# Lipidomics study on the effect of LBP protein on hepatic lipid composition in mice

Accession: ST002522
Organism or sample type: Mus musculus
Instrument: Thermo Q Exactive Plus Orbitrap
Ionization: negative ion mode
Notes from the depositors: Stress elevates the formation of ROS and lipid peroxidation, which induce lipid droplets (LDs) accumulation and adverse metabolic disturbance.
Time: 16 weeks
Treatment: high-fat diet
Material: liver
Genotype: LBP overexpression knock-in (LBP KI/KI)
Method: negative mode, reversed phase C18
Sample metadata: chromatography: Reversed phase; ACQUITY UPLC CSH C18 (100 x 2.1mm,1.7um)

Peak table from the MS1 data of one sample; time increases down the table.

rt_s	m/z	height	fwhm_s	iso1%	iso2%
598	456.8582	1.0e5	15	-	-
598	254.9150	1.0e5	31	-	-
598	582.8770	9.3e4	8	-	-
598	322.9020	8.8e4	11	-	-
598	276.7973	8.3e4	8	-	-
598	598.8500	7.9e4	8	-	-
598	700.4778	7.1e4	36	-	-
598	504.8616	7.0e4	7	-	-
598	248.8979	6.3e4	10	-	-
598	510.8782	6.1e4	8	-	-
598	430.9253	5.9e4	8	-	-
598	508.8724	5.5e4	8	-	-
598	439.8854	5.5e4	7	-	-
598	372.8990	5.3e4	10	-	-
598	390.8895	4.6e4	8	-	-
598	400.9065	4.6e4	7	-	-
598	650.8648	4.3e4	7	-	-
598	395.8910	4.1e4	7	-	-
599	588.8946	1.2e5	7	-	-
599	530.8626	1.1e5	10	-	-
599	211.8809	9.4e4	8	-	-
599	374.9040	9.1e4	6	-	-
599	928.5252	7.8e4	7	47	-
599	468.8936	7.5e4	7	-	-
599	238.9299	6.9e4	10	-	-
599	440.8854	6.7e4	10	-	-
599	996.5107	6.4e4	10	-	-
599	524.8455	6.4e4	10	-	-
599	894.5414	5.6e4	8	-	-
599	436.8747	5.1e4	10	-	-
599	656.8816	5.0e4	7	-	-
599	592.8335	4.6e4	7	-	-
599	576.8607	4.6e4	6	-	-
599	356.9190	4.6e4	6	-	-
599	232.9130	4.3e4	7	-	-
600	313.0763	1.5e5	6	-	-
600	223.0265	1.3e5	6	-	-
600	239.0578	1.3e5	7	-	-
600	1018.2176	1.1e5	6	-	-
600	294.9512	1.0e5	33	-	-
600	388.8715	8.2e4	11	-	-
600	814.5920	5.2e4	6	-	-
600	371.8984	4.5e4	8	-	-
602	1050.5043	2.8e5	6	-	-
602	908.5124	2.6e5	6	49	-
602	976.4997	2.4e5	6	46	-
602	904.5016	1.8e5	6	-	-
602	830.5186	1.6e5	6	-	-
602	924.4854	1.6e5	6	55	-
602	509.4540	1.4e5	7	-	-
602	1044.4879	1.4e5	6	-	-
602	992.4731	1.4e5	6	-	-
602	972.4893	1.2e5	6	-	-
602	1118.4911	1.0e5	6	69	-
602	860.4625	9.9e4	7	-	-
602	774.5391	9.1e4	7	-	-
602	241.0236	7.8e4	50	-	-
602	920.4868	6.0e4	6	-	-
602	965.4883	5.3e4	6	-	-
602	214.9923	4.8e4	7	-	-
602	771.5275	4.5e4	6	-	-
602	300.8998	3.8e4	7	-	-
603	230.9539	1.9e5	28	-	-
603	892.5351	9.1e4	6	-	-
603	204.9549	8.7e4	36	-	-
603	718.5337	8.5e4	6	-	-
603	751.5259	6.8e4	8	-	-
603	901.5779	5.3e4	6	-	-
603	839.5164	4.3e4	6	-	-
605	998.5007	1.3e5	7	-	-
605	230.0471	6.6e4	8	-	-
606	1018.4878	2.6e5	6	52	-
606	864.5257	1.4e5	7	-	-
606	931.5164	1.1e5	4	-	-
606	1077.5215	1.1e5	7	-	-
608	888.5314	2.9e5	6	-	-
608	886.4767	2.8e5	4	-	-
608	821.5625	2.5e5	6	52	-
608	918.5503	2.2e5	6	82	-
608	325.1998	1.1e5	25	-	-
609	201.3995	2.0e5	7	-	-
610	509.4539	2.8e5	6	-	-
610	1551.1108	2.7e5	6	-	-
610	1683.1493	2.0e5	6	-	-
610	257.1376	7.7e4	44	-	-
610	271.1896	7.6e4	56	-	-
612	938.5484	1.9e5	11	92	-
612	243.1582	1.4e5	44	-	-
612	272.2294	1.0e5	8	-	-
612	211.0957	8.1e4	48	-	-
613	1000.5167	2.4e5	8	72	-
613	871.5770	2.1e5	8	-	-
613	213.9038	2.0e5	7	-	-
615	926.5094	2.6e5	8	-	-
615	906.5488	2.2e5	8	-	-
615	1640.1756	1.5e5	9	103	-
615	1006.5357	1.0e5	7	-	-
616	912.5446	2.5e5	10	-	-
616	1472.8753	2.4e5	7	80	-
616	1052.5313	2.4e5	5	-	-
